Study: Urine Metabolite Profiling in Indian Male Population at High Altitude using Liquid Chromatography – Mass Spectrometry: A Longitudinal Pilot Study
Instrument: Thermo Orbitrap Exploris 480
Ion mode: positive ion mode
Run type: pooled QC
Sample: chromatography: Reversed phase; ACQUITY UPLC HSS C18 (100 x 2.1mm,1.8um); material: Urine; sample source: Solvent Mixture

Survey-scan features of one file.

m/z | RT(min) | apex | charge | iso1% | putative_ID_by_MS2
279.1316 | 6.27 | 3.0e7 | 1 | 13 | C12H20N2NaO4+
261.1154 | 6.29 | 3.6e7 | 1 | 18 |
608.3854 | 6.31 | 2.3e7 | 1 | 32 | C26H58NO14+
316.2120 | 6.34 | 4.3e7 | 1 | 16 | CAR 9:1;O, C16H29NO5 [M+H]+
478.2287 | 6.34 | 4.1e7 | 1 | 20 | C21H36NO11+
266.1025 | 6.34 | 2.2e7 | - | - |
369.2387 | 6.37 | 1.1e8 | 1 | 20 | C19H33N2O5+
378.1763 | 6.37 | 3.3e7 | 1 | 15 | C16H28NO9+
466.1865 | 6.39 | 2.5e7 | 1 | 31 |
344.2070 | 6.40 | 1.4e8 | 1 | 17 | CAR 10:2;O2, C17H29NO6 [M+H]+
363.1654 | 6.42 | 2.6e7 | 1 | 16 |
381.1760 | 6.42 | 2.4e7 | - | - |
169.1224 | 6.42 | 2.3e7 | 1 | 9 |
275.1312 | 6.44 | 1.2e8 | 1 | 16 | C16H19ClN2 [M+H]+
392.1555 | 6.44 | 8.2e7 | 1 | 17 | C16H26NO10+
394.1712 | 6.44 | 5.8e7 | 1 | 20 |
269.1497 | 6.46 | 2.7e8 | 1 | 14 | C13H21N2O4+
304.2120 | 6.46 | 2.2e8 | 1 | 15 | CAR 8:0;O, C15H29NO5 [M+H]+
302.1422 | 6.46 | 1.1e8 | 1 | 14 | C14H24NO4S+
433.2372 | 6.46 | 8.4e7 | 1 | 21 | C20H37N2O6S+
272.1858 | 6.47 | 4.1e8 | 1 | 15 | CAR 7:1, C14H25NO4 [M+H]+
330.2278 | 6.47 | 7.0e7 | 1 | 15 | CAR 10:1;O, C17H31NO5 [M+H]+
284.1858 | 6.49 | 2.3e8 | 1 | 14 | CAR 8:2, C15H25NO4 [M+H]+
474.2525 | 6.50 | 2.8e7 | 1 | 24 |
456.2420 | 6.50 | 2.2e7 | - | - |
375.2621 | 6.52 | 5.9e7 | 2 | 45 |
396.1691 | 6.52 | 3.9e7 | - | - |
271.2019 | 6.52 | 2.2e7 | - | - |
462.2339 | 6.54 | 8.4e7 | 1 | 23 | C21H36NO10+
271.1655 | 6.54 | 6.1e7 | 1 | 13 | C13H23N2O4+
119.0856 | 6.54 | 4.3e7 | 1 | 9 |
332.2434 | 6.54 | 2.8e7 | 1 | 17 |
249.1487 | 6.54 | 2.6e7 | 1 | 15 |
305.1135 | 6.54 | 2.5e7 | - | - |
231.1382 | 6.54 | 2.4e7 | - | - |
346.2227 | 6.55 | 1.1e8 | 1 | 19 | CAR 10:1;O2, C17H31NO6 [M+H]+
316.2121 | 6.55 | 4.5e7 | 1 | 16 | C16H30NO5+
267.1342 | 6.57 | 1.4e8 | 1 | 13 | C13H19N2O4+
342.2278 | 6.57 | 1.2e8 | 1 | 19 | CAR 11:2;O, C18H31NO5 [M+H]+
372.2385 | 6.57 | 7.4e7 | 1 | 21 | CAR 12:2;O2, C19H33NO6 [M+H]+
344.2435 | 6.57 | 7.1e7 | 1 | 18 | CAR 11:1;O, C18H33NO5 [M+H]+
239.1393 | 6.57 | 3.6e7 | - | - |
380.1920 | 6.57 | 2.8e7 | 1 | 16 |
259.1654 | 6.59 | 1.8e8 | 1 | 13 |
272.1859 | 6.59 | 6.4e7 | 1 | 15 | CAR 7:1, C14H25NO4 [M+H]+
304.1580 | 6.59 | 3.7e7 | 1 | 13 |
302.1965 | 6.60 | 7.5e7 | 1 | 17 | CAR 8:1;O, C15H27NO5 [M+H]+
385.1862 | 6.60 | 3.9e7 | 1 | 18 | C19H29O8+
368.2072 | 6.60 | 2.2e7 | 1 | 20 |
354.2279 | 6.62 | 3.6e7 | 1 | 21 |
447.1979 | 6.64 | 4.9e7 | 1 | 20 | C19H31N2O10+
267.1230 | 6.64 | 4.0e7 | 1 | 13 | C14H19O5+
478.1924 | 6.64 | 3.8e7 | 1 | 24 | C20H32NO12+
285.1335 | 6.64 | 3.2e7 | 1 | 14 | C14H21O6+
461.1660 | 6.64 | 2.3e7 | - | - |
265.1437 | 6.64 | 2.2e7 | 1 | 17 |
326.1964 | 6.67 | 3.1e7 | 1 | 19 |
508.2182 | 6.67 | 2.4e7 | - | - |
170.0600 | 6.69 | 1.5e9 | 1 | 13 |
245.0921 | 6.69 | 6.9e8 | 1 | 14 |
247.1078 | 6.69 | 9.9e7 | 1 | 15 |
489.1773 | 6.69 | 6.7e7 | - | - |
444.1868 | 6.69 | 6.5e7 | 1 | 21 | C20H30NO10+
504.2079 | 6.69 | 4.6e7 | 1 | 22 | C22H34NO12+
376.2697 | 6.69 | 4.2e7 | 1 | 17 |
368.1529 | 6.69 | 3.3e7 | 1 | 15 |
487.1926 | 6.69 | 2.9e7 | 1 | 20 |
274.2014 | 6.70 | 1.4e8 | 1 | 13 |
220.1367 | 6.72 | 1.1e8 | - | - |
203.1101 | 6.72 | 6.9e7 | - | - | C10H19O2S+
685.2603 | 6.72 | 4.6e7 | - | - |
354.2278 | 6.72 | 4.1e7 | - | - |
501.2082 | 6.72 | 4.0e7 | 1 | 26 |
458.2025 | 6.72 | 3.8e7 | 1 | 19 |
317.1133 | 6.72 | 2.3e7 | - | - |
328.2120 | 6.74 | 1.9e8 | 1 | 19 | CAR 10:2;O, C17H29NO5 [M+H]+
424.2181 | 6.74 | 1.3e8 | 1 | 18 | C18H34NO10+
389.1809 | 6.74 | 7.5e7 | 1 | 19 | C18H29O9+
407.1915 | 6.74 | 7.4e7 | - | - |
294.1701 | 6.74 | 3.7e7 | 1 | 14 |
231.1592 | 6.74 | 3.0e7 | - | - |
371.1704 | 6.74 | 3.0e7 | 1 | 22 |
486.2337 | 6.74 | 2.4e7 | - | - |
387.2017 | 6.74 | 2.4e7 | - | - |
343.2230 | 6.75 | 4.9e7 | 1 | 20 |
130.0498 | 6.75 | 3.1e7 | - | - | C5H8NO3+
330.2276 | 6.77 | 3.1e8 | 1 | 17 | CAR 10:1;O, C17H31NO5 [M+H]+
114.0662 | 6.77 | 1.2e8 | - | - |
472.1816 | 6.77 | 2.8e7 | 1 | 27 |
271.1651 | 6.79 | 4.7e9 | 1 | 14 | C13H23N2O4+
254.1388 | 6.79 | 1.2e8 | 1 | 12 |
130.0499 | 6.79 | 9.7e7 | - | - | C5H8NO3+
129.0659 | 6.79 | 7.7e7 | 1 | 6 |
541.3234 | 6.79 | 7.2e7 | 1 | 24 |
293.1473 | 6.79 | 5.1e7 | 1 | 16 |
253.1548 | 6.79 | 5.0e7 | 1 | 13 |
125.0961 | 6.79 | 3.1e7 | - | - |
173.0557 | 6.79 | 3.0e7 | - | - |
384.2245 | 6.79 | 3.0e7 | - | - |
272.1628 | 6.79 | 2.9e7 | - | - |
563.3052 | 6.79 | 2.7e7 | - | - |
239.1391 | 6.79 | 2.4e7 | - | - |
395.2543 | 6.79 | 2.3e7 | 1 | 23 |
374.2540 | 6.80 | 1.2e8 | 1 | 21 | CAR 12:1;O2, C19H35NO6 [M+H]+
332.2433 | 6.80 | 6.9e7 | 1 | 20 |
286.2011 | 6.82 | 5.2e9 | 1 | 16 | CAR 8:1, C15H27NO4 [M+H]+
398.1999 | 6.82 | 2.3e7 | - | - |
281.1498 | 6.83 | 7.3e7 | 1 | 15 | C14H21N2O4+
458.2022 | 6.85 | 5.3e8 | 1 | 23 | C21H32NO10+
501.2081 | 6.85 | 2.5e8 | 1 | 22 |
297.1446 | 6.85 | 2.7e7 | - | - |
227.1279 | 6.87 | 4.1e7 | 1 | 10 |
372.2383 | 6.87 | 3.2e7 | 1 | 25 |
316.1942 | 6.87 | 2.9e7 | 1 | 16 |
207.1050 | 6.87 | 2.6e7 | 1 | 13 |
245.1385 | 6.87 | 2.4e7 | - | - |
400.2697 | 6.88 | 7.1e7 | 1 | 21 | CAR 14:2;O2, C21H37NO6 [M+H]+
306.1701 | 6.88 | 6.9e7 | 1 | 17 | C17H24NO4+
365.1929 | 6.88 | 5.0e7 | - | - |
416.3527 | 6.88 | 3.3e7 | 1 | 27 |
388.1605 | 6.90 | 3.4e7 | - | - |
235.1694 | 6.90 | 3.0e7 | 1 | 15 |
492.1867 | 6.90 | 2.9e7 | 1 | 29 |
447.2229 | 6.90 | 2.6e7 | - | - |
330.2275 | 6.91 | 7.1e8 | 1 | 18 | CAR 10:1;O, C17H31NO5 [M+H]+
288.2170 | 6.91 | 1.3e8 | 1 | 17 |
298.2014 | 6.91 | 8.5e7 | 1 | 17 | CAR 9:2, C16H27NO4 [M+H]+
402.2853 | 6.91 | 7.9e7 | 1 | 22 |
404.1919 | 6.91 | 3.1e7 | 1 | 20 |
472.2181 | 6.93 | 4.7e7 | - | - |
322.2015 | 6.93 | 3.5e7 | - | - |
543.2804 | 6.93 | 3.0e7 | - | - |
332.1892 | 6.93 | 2.7e7 | - | - |
217.1588 | 6.95 | 4.5e7 | - | - | C15H21O+
471.2340 | 6.95 | 3.3e7 | 1 | 20 |
308.1857 | 6.96 | 1.8e9 | 1 | 18 | C17H26NO4+
475.2475 | 6.96 | 7.5e7 | 1 | 20 |
450.2337 | 6.96 | 4.4e7 | 1 | 20 |
318.2099 | 6.96 | 2.7e7 | 1 | 17 |
310.2011 | 6.98 | 5.8e9 | 1 | 19 | CAR 10:3, C17H27NO4 [M+H]+
411.2017 | 6.98 | 1.4e8 | 1 | 24 | C21H31O8+
464.1918 | 6.98 | 5.3e7 | 1 | 23 |
218.1621 | 6.98 | 2.2e7 | - | - |
300.2169 | 7.00 | 1.4e9 | 1 | 18 | CAR 9:1, C16H29NO4 [M+H]+
435.2229 | 7.01 | 1.1e8 | 1 | 22 | C20H35O10+
399.2017 | 7.01 | 5.1e7 | 1 | 23 |
223.1694 | 7.01 | 4.5e7 | 1 | 16 |
170.0601 | 7.01 | 3.3e7 | - | - |
259.1905 | 7.01 | 3.2e7 | 1 | 14 |
330.2277 | 7.03 | 1.2e8 | 1 | 18 | CAR 10:1;O, C17H31NO5 [M+H]+
417.2123 | 7.03 | 6.3e7 | 1 | 26 |
272.1495 | 7.03 | 5.1e7 | - | - |
560.3067 | 7.03 | 2.7e7 | 1 | 25 |
452.2494 | 7.04 | 1.4e8 | 1 | 22 | C20H38NO10+
358.2591 | 7.04 | 1.2e8 | 1 | 21 |
200.1282 | 7.04 | 8.4e7 | 1 | 12 | C10H18NO3+
356.2434 | 7.04 | 6.1e7 | 1 | 22 | CAR 12:2;O, C19H33NO5 [M+H]+
541.2647 | 7.06 | 2.8e7 | 1 | 25 |
310.2056 | 7.08 | 8.3e7 | - | - |
464.2070 | 7.08 | 3.4e7 | 1 | 29 |
300.2170 | 7.11 | 5.7e8 | 1 | 17 | CAR 9:1, C16H29NO4 [M+H]+
406.2076 | 7.11 | 6.5e7 | 1 | 17 | C18H32NO9+
389.1810 | 7.11 | 4.3e7 | 1 | 21 |
449.2133 | 7.11 | 3.6e7 | 1 | 22 |
288.2171 | 7.11 | 3.1e7 | - | - |
324.2172 | 7.11 | 2.9e7 | - | - |
195.1380 | 7.11 | 2.7e7 | 1 | 16 |
274.2015 | 7.11 | 2.4e7 | - | - |
312.2170 | 7.13 | 4.6e8 | 1 | 17 | CAR 10:2, C17H29NO4 [M+H]+
354.2278 | 7.13 | 3.2e7 | 1 | 22 |
336.2171 | 7.14 | 1.9e8 | 1 | 20 | C19H30NO4+
114.0663 | 7.14 | 1.1e8 | - | - |
448.2546 | 7.14 | 5.2e7 | 1 | 22 |
219.1745 | 7.14 | 4.9e7 | 1 | 15 |
413.2175 | 7.14 | 2.6e7 | 1 | 28 |
404.1920 | 7.14 | 2.3e7 | 1 | 19 |
326.1963 | 7.16 | 3.6e8 | 1 | 17 | CAR 10:3;O, C17H27NO5 [M+H]+
344.2434 | 7.16 | 7.9e7 | 1 | 20 |
400.2698 | 7.16 | 6.3e7 | 1 | 22 | CAR 14:2;O2, C21H37NO6 [M+H]+
297.1811 | 7.16 | 3.6e7 | 1 | 17 |
285.1811 | 7.17 | 6.3e7 | 1 | 14 | C14H25N2O4+
311.1604 | 7.17 | 3.9e7 | - | - |
302.2324 | 7.19 | 3.3e9 | 1 | 17 |
248.1680 | 7.19 | 1.7e8 | 1 | 10 | C12H26NO2S+
231.1415 | 7.19 | 8.3e7 | - | - | C12H23O2S+
330.2278 | 7.21 | 3.4e7 | 1 | 16 | CAR 10:1;O, C17H31NO5 [M+H]+
322.2015 | 7.22 | 2.9e7 | 1 | 20 |
114.0662 | 7.24 | 1.3e8 | - | - |
290.1025 | 7.24 | 3.5e7 | 1 | 15 |
346.2591 | 7.24 | 2.8e7 | - | - |
312.2170 | 7.26 | 9.0e8 | 1 | 18 | CAR 10:2, C17H29NO4 [M+H]+
411.2016 | 7.26 | 1.8e8 | 1 | 23 | C21H31O8+
429.2123 | 7.26 | 8.8e7 | 1 | 25 | C21H33O9+
486.2337 | 7.26 | 8.3e7 | 1 | 26 | C23H36NO10+
217.1588 | 7.26 | 5.5e7 | 1 | 14 | C15H21O+
513.2996 | 7.26 | 3.4e7 | 1 | 26 |
235.1694 | 7.26 | 3.4e7 | 1 | 17 |
410.1636 | 7.26 | 3.0e7 | 1 | 24 |
529.2396 | 7.26 | 2.5e7 | - | - |
202.1439 | 7.27 | 2.8e7 | - | - |
